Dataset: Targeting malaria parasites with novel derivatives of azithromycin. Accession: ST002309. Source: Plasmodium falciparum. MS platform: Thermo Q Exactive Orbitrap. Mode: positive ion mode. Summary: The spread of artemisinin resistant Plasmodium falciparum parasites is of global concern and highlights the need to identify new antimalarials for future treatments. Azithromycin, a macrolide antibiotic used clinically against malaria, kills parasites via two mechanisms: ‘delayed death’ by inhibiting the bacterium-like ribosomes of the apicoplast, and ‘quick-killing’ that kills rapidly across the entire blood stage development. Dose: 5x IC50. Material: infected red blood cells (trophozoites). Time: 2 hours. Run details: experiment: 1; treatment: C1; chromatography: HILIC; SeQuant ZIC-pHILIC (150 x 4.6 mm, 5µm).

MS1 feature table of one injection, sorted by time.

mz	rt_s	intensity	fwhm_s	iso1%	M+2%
779.698	1226	3.9e4	12	-	-
612.693	1227	7.8e4	14	-	-
659.902	1227	6.7e4	15	-	-
713.476	1227	3.6e4	7	-	-
611.481	1228	2.5e4	7	-	-
340.190	1229	6.3e4	15	-	-
177.958	1229	3.5e4	14	-	-
453.237	1229	3.4e4	7	-	-
227.138	1229	3.3e4	17	-	-
212.061	1229	3.1e4	11	-	-
212.134	1229	2.5e4	11	-	-
104.107	1231	2.1e5	34	-	-
412.796	1233	2.8e4	14	-	-
212.112	1234	5.3e4	96	-	-
184.073	1234	4.1e4	33	-	-
340.804	1234	2.9e4	45	-	-
302.565	1235	5.6e4	8	-	-
369.249	1236	1.4e5	15	19	-
506.957	1236	2.7e4	34	-	-
502.003	1237	3.5e4	43	-	-
285.241	1239	1.0e5	177	-	-
185.129	1239	7.9e4	14	-	-
340.294	1241	3.3e4	6	-	-
322.077	1244	9.0e4	7	-	-
344.058	1245	6.0e4	7	-	-
227.152	1249	3.1e4	78	-	-
218.975	1252	2.6e4	13	-	-
340.176	1252	2.5e4	9	-	-
340.328	1253	4.3e4	8	-	-
265.111	1254	1.7e5	45	13	-
331.147	1255	7.5e4	25	-	-
97.991	1256	7.2e4	29	-	-
340.180	1257	3.3e4	8	-	-
291.155	1259	2.6e4	15	-	-
97.991	1263	6.1e4	4	-	-
340.190	1264	3.6e4	27	-	-
340.315	1264	2.9e4	34	-	-
97.991	1266	7.2e4	14	-	-
277.158	1267	3.3e4	17	-	-
340.294	1270	2.7e4	21	-	-
